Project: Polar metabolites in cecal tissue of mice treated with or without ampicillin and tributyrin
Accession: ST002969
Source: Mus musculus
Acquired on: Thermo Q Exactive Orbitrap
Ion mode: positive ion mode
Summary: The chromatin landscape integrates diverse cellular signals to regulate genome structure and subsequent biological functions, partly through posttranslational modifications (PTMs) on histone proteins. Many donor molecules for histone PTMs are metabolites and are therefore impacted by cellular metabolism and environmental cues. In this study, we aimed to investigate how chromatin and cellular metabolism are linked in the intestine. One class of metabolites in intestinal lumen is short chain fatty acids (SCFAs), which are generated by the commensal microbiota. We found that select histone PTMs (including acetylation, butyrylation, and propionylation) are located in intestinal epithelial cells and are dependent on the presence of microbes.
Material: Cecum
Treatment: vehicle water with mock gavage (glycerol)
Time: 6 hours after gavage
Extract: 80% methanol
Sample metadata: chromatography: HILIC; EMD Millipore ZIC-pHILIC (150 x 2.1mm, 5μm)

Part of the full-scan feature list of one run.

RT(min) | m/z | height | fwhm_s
18.32 | 308.080 | 1.7e5 | 15
18.32 | 174.896 | 1.2e5 | 15
18.32 | 727.026 | 4.6e5 | 10
18.32 | 764.982 | 1.4e5 | 10
18.32 | 786.964 | 6.8e4 | 8
18.32 | 862.954 | 4.7e4 | 12
18.32 | 824.995 | 4.1e4 | 10
18.35 | 104.107 | 2.1e5 | 14
18.35 | 212.852 | 9.8e4 | 16
18.35 | 58.065 | 6.4e4 | 12
18.36 | 556.137 | 7.6e4 | 17
18.36 | 802.938 | 7.1e4 | 12
18.36 | 461.139 | 4.3e4 | 10
18.38 | 232.040 | 1.7e5 | 45
18.38 | 196.868 | 4.0e4 | 14
18.41 | 122.924 | 1.7e5 | 10
18.41 | 174.886 | 1.3e5 | 18
18.41 | 126.055 | 5.0e4 | 59
18.41 | 60.071 | 4.3e4 | 14
18.45 | 212.842 | 2.1e5 | 16
18.45 | 350.754 | 3.9e4 | 14
18.45 | 214.840 | 3.8e4 | 16
18.48 | 60.044 | 1.1e5 | 6
18.48 | 268.809 | 6.7e4 | 16
18.51 | 104.107 | 2.4e5 | 18
18.51 | 234.840 | 4.5e4 | 26
18.61 | 276.831 | 1.2e5 | 30
18.61 | 138.919 | 1.0e5 | 30
18.61 | 314.787 | 8.6e4 | 28
18.61 | 376.788 | 7.6e4 | 26
18.61 | 124.923 | 6.9e4 | 32
18.61 | 260.837 | 4.6e4 | 30
18.61 | 278.830 | 4.0e4 | 26
18.62 | 576.700 | 6.7e4 | 24
18.62 | 776.612 | 3.4e4 | 22
18.62 | 578.698 | 3.3e4 | 24
18.65 | 133.097 | 2.4e5 | 30
18.65 | 232.842 | 1.6e5 | 28
18.65 | 115.086 | 7.6e4 | 69
18.65 | 676.656 | 5.8e4 | 22
18.65 | 514.700 | 5.2e4 | 24
18.65 | 476.744 | 4.8e4 | 24
18.65 | 638.700 | 4.8e4 | 24
18.68 | 452.699 | 3.6e4 | 24
18.71 | 122.924 | 3.8e5 | 28
18.71 | 178.873 | 3.8e5 | 30
18.71 | 79.990 | 1.4e5 | 34
18.71 | 332.162 | 9.7e4 | 42
18.71 | 316.785 | 3.3e4 | 24
18.74 | 334.012 | 1.1e5 | 28
18.74 | 198.923 | 6.5e4 | 32
18.78 | 298.813 | 5.8e4 | 16
18.78 | 300.829 | 3.4e4 | 12
18.78 | 560.726 | 3.8e4 | 18
18.81 | 243.981 | 1.1e5 | 32
18.81 | 216.868 | 1.0e5 | 16
18.81 | 210.089 | 5.5e4 | 34
18.81 | 244.863 | 3.9e4 | 12
18.81 | 260.858 | 3.7e4 | 16
18.84 | 282.840 | 5.4e4 | 12
18.88 | 162.899 | 1.6e5 | 14
18.88 | 200.894 | 1.3e5 | 14
18.88 | 73.011 | 1.0e5 | 32
18.88 | 228.889 | 3.4e4 | 14
18.91 | 80.954 | 9.7e4 | 18
18.91 | 266.866 | 7.1e4 | 12
18.91 | 106.950 | 7.0e4 | 22
18.94 | 122.945 | 4.9e4 | 14
18.94 | 268.881 | 4.1e4 | 10
18.98 | 184.920 | 2.1e5 | 14
18.98 | 250.892 | 9.7e4 | 16
18.98 | 214.930 | 8.4e4 | 16
18.98 | 252.907 | 6.7e4 | 14
18.98 | 212.915 | 5.2e4 | 20
18.98 | 334.874 | 4.7e4 | 14
18.98 | 280.902 | 4.1e4 | 16
19.07 | 318.038 | 5.2e4 | 20
19.07 | 228.007 | 4.7e4 | 18
19.11 | 158.165 | 3.2e4 | 47
19.14 | 198.956 | 2.5e5 | 31
19.14 | 236.933 | 1.8e5 | 37
19.14 | 302.905 | 8.0e4 | 37
19.14 | 65.019 | 5.1e4 | 27
19.14 | 130.969 | 4.8e4 | 20
19.17 | 196.941 | 2.1e5 | 31
19.17 | 158.964 | 1.8e5 | 20
19.17 | 106.971 | 1.6e5 | 26
19.17 | 296.918 | 1.2e5 | 35
19.17 | 226.951 | 9.4e4 | 29
19.17 | 132.003 | 6.5e4 | 24
19.17 | 212.033 | 3.7e4 | 18
19.17 | 59.049 | 3.6e4 | 83
19.20 | 105.042 | 1.6e5 | 27
19.20 | 302.064 | 7.3e4 | 16
19.24 | 130.086 | 3.8e5 | 29
19.24 | 144.048 | 2.8e5 | 8
19.24 | 234.918 | 2.7e5 | 37
19.24 | 316.188 | 7.3e4 | 29
19.24 | 216.066 | 5.1e4 | 24
19.24 | 212.936 | 4.6e4 | 33
19.24 | 191.103 | 3.5e4 | 24
19.24 | 782.776 | 3.5e4 | 28
19.27 | 155.127 | 2.8e5 | 20
19.27 | 84.081 | 1.2e5 | 31
19.27 | 264.928 | 1.2e5 | 37
19.27 | 73.012 | 8.3e4 | 10
19.27 | 252.928 | 5.7e4 | 43
19.27 | 169.094 | 3.7e4 | 16
19.28 | 570.847 | 7.7e4 | 29
19.28 | 592.829 | 6.5e4 | 28
19.28 | 738.812 | 5.0e4 | 24
19.28 | 614.811 | 4.6e4 | 24
19.28 | 698.793 | 4.5e4 | 26
19.28 | 800.813 | 3.7e4 | 26
19.28 | 822.794 | 3.7e4 | 22
19.28 | 506.867 | 3.7e4 | 29
19.30 | 139.098 | 1.7e5 | 337
19.30 | 156.063 | 4.9e4 | 37
19.30 | 137.103 | 4.5e4 | 20
19.31 | 654.829 | 6.9e4 | 28
19.31 | 676.811 | 6.0e4 | 28
19.31 | 448.862 | 4.9e4 | 31
19.31 | 530.829 | 4.3e4 | 28
19.31 | 552.810 | 4.2e4 | 28
19.31 | 548.865 | 4.1e4 | 29
19.31 | 438.880 | 3.7e4 | 29
19.31 | 468.891 | 3.5e4 | 29
19.34 | 261.121 | 7.1e4 | 41
19.34 | 189.135 | 4.2e4 | 20
19.34 | 446.846 | 9.4e4 | 29
19.34 | 486.865 | 6.8e4 | 29
19.34 | 508.847 | 6.1e4 | 29
19.34 | 476.857 | 4.5e4 | 29
19.34 | 514.834 | 3.9e4 | 29
19.34 | 760.794 | 3.8e4 | 24
19.34 | 486.839 | 3.6e4 | 31
19.37 | 332.915 | 4.6e4 | 33
19.37 | 380.900 | 4.5e4 | 35
19.37 | 632.847 | 5.0e4 | 29
19.37 | 716.830 | 4.6e4 | 26
19.40 | 146.165 | 1.3e5 | 530
19.40 | 318.900 | 1.2e5 | 33
19.40 | 274.910 | 9.0e4 | 35
19.40 | 304.921 | 5.2e4 | 33
19.43 | 73.011 | 1.2e5 | 14
19.43 | 139.050 | 3.8e4 | 35
19.47 | 306.075 | 6.0e4 | 16
19.57 | 250.892 | 6.7e4 | 70
19.60 | 184.124 | 2.1e5 | 26
19.60 | 176.116 | 1.2e5 | 26
19.60 | 197.101 | 4.9e4 | 28
19.60 | 214.930 | 4.3e4 | 54
19.60 | 219.109 | 3.6e4 | 20
19.60 | 130.097 | 3.5e4 | 36
19.60 | 219.083 | 3.2e4 | 18
19.63 | 73.012 | 1.1e5 | 14
19.63 | 184.130 | 5.4e4 | 26
19.63 | 186.912 | 4.8e4 | 72
19.67 | 58.065 | 5.9e4 | 105
19.70 | 184.920 | 1.1e5 | 126
19.70 | 252.907 | 4.5e4 | 54
19.73 | 232.917 | 3.6e4 | 66
19.83 | 118.061 | 3.3e5 | 34
19.83 | 164.930 | 1.7e5 | 126
19.83 | 73.012 | 1.0e5 | 12
19.83 | 105.066 | 3.5e4 | 434
19.83 | 204.957 | 3.3e4 | 22
19.87 | 126.055 | 5.2e4 | 155
19.93 | 104.107 | 2.7e5 | 167
19.96 | 212.915 | 3.3e4 | 110
20.00 | 142.948 | 2.2e5 | 229
20.13 | 73.084 | 7.5e4 | 92
20.13 | 272.944 | 4.0e4 | 293
20.26 | 73.011 | 9.9e4 | 22
20.26 | 90.111 | 6.1e4 | 88
20.30 | 160.901 | 1.3e5 | 309
20.30 | 158.922 | 7.1e4 | 271
20.33 | 78.956 | 1.9e5 | 522
20.33 | 200.894 | 3.6e4 | 214
20.33 | 220.133 | 3.3e4 | 421
20.40 | 139.050 | 4.1e4 | 472
20.40 | 195.088 | 3.4e4 | 445
20.43 | 85.051 | 3.8e4 | 579
20.50 | 146.925 | 4.7e4 | 122
20.56 | 180.904 | 1.1e5 | 198
20.73 | 73.012 | 9.6e4 | 12
20.73 | 58.065 | 6.0e4 | 42
20.86 | 73.012 | 9.4e4 | 22
20.93 | 87.092 | 4.0e4 | 550
20.93 | 115.050 | 3.3e4 | 513
21.03 | 148.072 | 3.7e4 | 58
21.06 | 132.077 | 2.0e5 | 20
21.16 | 73.012 | 8.6e4 | 12
21.33 | 59.049 | 4.0e4 | 146
21.39 | 150.112 | 1.4e5 | 503
21.43 | 232.040 | 4.5e4 | 435
21.43 | 135.084 | 3.7e4 | 469
21.66 | 204.957 | 4.2e4 | 398
21.69 | 58.065 | 5.3e4 | 12
21.73 | 158.916 | 3.8e4 | 20
21.79 | 73.012 | 9.3e4 | 46
21.96 | 126.055 | 5.0e4 | 22
22.13 | 117.091 | 4.1e4 | 626
22.29 | 126.055 | 4.4e4 | 24
22.56 | 58.065 | 5.8e4 | 16
22.62 | 73.013 | 8.9e4 | 50
22.62 | 257.933 | 4.4e4 | 22
22.69 | 198.149 | 3.8e4 | 475
22.76 | 188.176 | 1.1e5 | 46
22.89 | 58.065 | 6.4e4 | 12
22.92 | 109.076 | 4.9e4 | 564
22.96 | 126.055 | 5.0e4 | 34
23.06 | 135.101 | 4.0e5 | 579
23.06 | 89.060 | 7.5e4 | 706
23.06 | 149.117 | 4.8e4 | 324
23.06 | 185.117 | 3.8e4 | 430
23.06 | 152.128 | 3.8e4 | 334
23.19 | 209.069 | 5.4e4 | 334
23.22 | 126.055 | 4.2e4 | 8
23.26 | 252.049 | 3.5e4 | 427
23.46 | 73.013 | 9.2e4 | 28
23.59 | 69.045 | 3.4e4 | 12
23.82 | 58.065 | 5.9e4 | 44
23.86 | 73.013 | 7.4e4 | 12
23.99 | 153.033 | 8.8e4 | 424
24.02 | 73.013 | 9.0e4 | 16
24.02 | 126.055 | 5.0e4 | 80
24.02 | 150.001 | 3.7e4 | 414
24.12 | 159.065 | 4.5e4 | 134
24.12 | 193.974 | 4.5e4 | 394
24.12 | 128.019 | 3.5e4 | 254
24.16 | 236.113 | 5.7e4 | 457
24.19 | 204.123 | 4.7e4 | 28
24.26 | 152.036 | 7.9e4 | 414
24.32 | 110.008 | 4.5e4 | 338
24.46 | 73.013 | 9.1e4 | 22
24.49 | 97.039 | 3.5e4 | 517
24.56 | 123.040 | 4.5e4 | 360
24.82 | 73.013 | 8.8e4 | 16
24.99 | 125.986 | 6.5e4 | 374
25.09 | 58.065 | 5.5e4 | 20
25.12 | 75.100 | 3.9e4 | 544
25.16 | 256.165 | 6.1e4 | 461
25.19 | 169.046 | 6.7e4 | 392
25.19 | 141.091 | 4.4e4 | 394
25.19 | 215.164 | 3.8e4 | 382
25.19 | 152.039 | 3.4e4 | 372
25.32 | 167.013 | 2.0e5 | 426
25.32 | 73.013 | 9.0e4 | 38
25.42 | 101.115 | 9.9e4 | 533
25.46 | 171.102 | 5.7e4 | 491
25.46 | 160.133 | 3.5e4 | 436
25.49 | 126.055 | 5.6e4 | 42
25.52 | 101.034 | 3.3e4 | 470
25.56 | 73.014 | 8.0e4 | 8
25.62 | 103.050 | 4.9e4 | 436
25.66 | 73.013 | 8.0e4 | 14
25.66 | 69.045 | 3.4e4 | 96
25.92 | 202.144 | 3.6e4 | 555
25.96 | 73.014 | 5.4e4 | 8
25.96 | 140.971 | 5.3e4 | 408
25.96 | 213.148 | 3.7e4 | 485
25.96 | 132.065 | 3.3e4 | 503
25.99 | 79.021 | 4.2e5 | 569
25.99 | 192.062 | 7.6e4 | 438
26.06 | 143.040 | 8.7e4 | 236
26.09 | 58.065 | 6.2e4 | 66
26.09 | 168.123 | 4.0e4 | 372
26.22 | 187.133 | 9.7e4 | 515
26.26 | 73.013 | 9.6e4 | 26
26.26 | 126.077 | 7.2e4 | 513
26.26 | 204.159 | 5.3e4 | 346
26.29 | 84.056 | 1.8e5 | 550
26.29 | 117.066 | 6.3e4 | 579
26.32 | 103.131 | 5.5e4 | 607
26.39 | 119.039 | 8.6e4 | 218
26.39 | 131.081 | 5.3e4 | 388
26.42 | 124.039 | 1.3e5 | 794
26.42 | 197.017 | 6.4e4 | 208
26.46 | 83.085 | 7.8e4 | 724
26.49 | 73.014 | 9.2e4 | 18
26.49 | 97.076 | 6.8e4 | 678
26.49 | 183.102 | 3.3e4 | 112
26.52 | 89.115 | 5.7e4 | 540
26.52 | 58.065 | 5.6e4 | 10
26.52 | 75.055 | 4.3e4 | 544
26.56 | 74.060 | 2.1e5 | 562
26.56 | 110.060 | 6.0e4 | 497
26.72 | 58.065 | 4.9e4 | 42
26.76 | 151.096 | 1.4e5 | 810
26.79 | 116.143 | 5.3e4 | 583
26.92 | 73.014 | 9.0e4 | 30
26.92 | 290.269 | 8.1e4 | 16
26.92 | 332.162 | 7.3e4 | 16
26.92 | 173.117 | 6.8e4 | 472
26.92 | 220.133 | 6.7e4 | 14
26.92 | 293.222 | 5.3e4 | 16
26.92 | 316.188 | 3.9e4 | 16
26.92 | 294.206 | 3.5e4 | 16
26.96 | 163.133 | 4.0e5 | 651
26.96 | 278.211 | 2.4e5 | 16
26.96 | 109.101 | 1.0e5 | 118
26.96 | 222.149 | 8.4e4 | 18
26.96 | 296.258 | 6.9e4 | 14
26.96 | 107.070 | 6.8e4 | 477
26.96 | 214.180 | 6.7e4 | 22
26.96 | 212.164 | 4.9e4 | 26
26.96 | 279.159 | 4.7e4 | 16
26.96 | 295.238 | 4.6e4 | 12
26.96 | 149.023 | 4.4e4 | 26
26.96 | 180.159 | 4.2e4 | 364
26.96 | 352.321 | 4.0e4 | 16
26.96 | 209.154 | 3.8e4 | 14
26.96 | 278.248 | 3.2e4 | 16
26.99 | 228.196 | 3.1e5 | 18
26.99 | 280.263 | 2.1e5 | 16
26.99 | 226.180 | 9.9e4 | 18
26.99 | 200.164 | 9.5e4 | 22
26.99 | 310.310 | 4.6e4 | 14
26.99 | 298.274 | 4.1e4 | 16
26.99 | 336.326 | 4.0e4 | 16
26.99 | 177.055 | 4.0e4 | 52
26.99 | 209.165 | 3.9e4 | 18
26.99 | 272.258 | 3.6e4 | 14
27.02 | 282.279 | 2.1e5 | 16
27.02 | 155.107 | 1.4e5 | 489
27.02 | 256.263 | 7.7e4 | 18
27.02 | 208.169 | 7.2e4 | 16
27.02 | 186.149 | 5.3e4 | 44
27.02 | 168.138 | 4.8e4 | 24
27.02 | 250.180 | 4.7e4 | 14
27.02 | 220.169 | 4.5e4 | 14
27.02 | 172.169 | 3.6e4 | 78
27.02 | 240.232 | 3.5e4 | 16
27.02 | 238.180 | 3.4e4 | 18
27.06 | 235.180 | 8.0e4 | 16
27.06 | 242.248 | 7.2e4 | 16
27.06 | 186.185 | 5.8e4 | 28
27.06 | 193.133 | 5.8e4 | 34
27.06 | 228.232 | 5.0e4 | 70
27.06 | 263.212 | 4.7e4 | 14
27.06 | 237.196 | 4.5e4 | 28
27.06 | 226.216 | 3.9e4 | 16
27.06 | 181.133 | 3.7e4 | 26
27.09 | 229.170 | 7.6e4 | 14
27.09 | 272.212 | 3.8e4 | 18
27.12 | 190.134 | 4.8e4 | 20
27.12 | 180.102 | 3.8e4 | 46
27.12 | 321.232 | 3.6e4 | 18
27.13 | 663.453 | 3.3e5 | 18
27.13 | 680.480 | 1.9e5 | 18
27.13 | 701.409 | 5.7e4 | 20
27.20 | 647.459 | 3.8e4 | 22
27.23 | 205.133 | 3.3e4 | 24
27.26 | 274.274 | 1.2e5 | 22
27.27 | 537.535 | 2.8e5 | 30
27.29 | 202.180 | 3.0e5 | 896
27.33 | 246.243 | 5.6e4 | 26
27.33 | 214.216 | 3.3e4 | 58
27.36 | 203.183 | 4.0e4 | 138
27.40 | 566.570 | 1.1e5 | 42
27.49 | 207.186 | 3.5e4 | 24
27.50 | 565.566 | 2.7e5 | 42
27.53 | 73.013 | 6.0e4 | 20
27.83 | 593.598 | 5.8e4 | 70
27.96 | 73.014 | 5.8e4 | 16
28.19 | 73.014 | 5.3e4 | 28
28.56 | 73.014 | 5.5e4 | 14
29.19 | 73.014 | 5.9e4 | 40
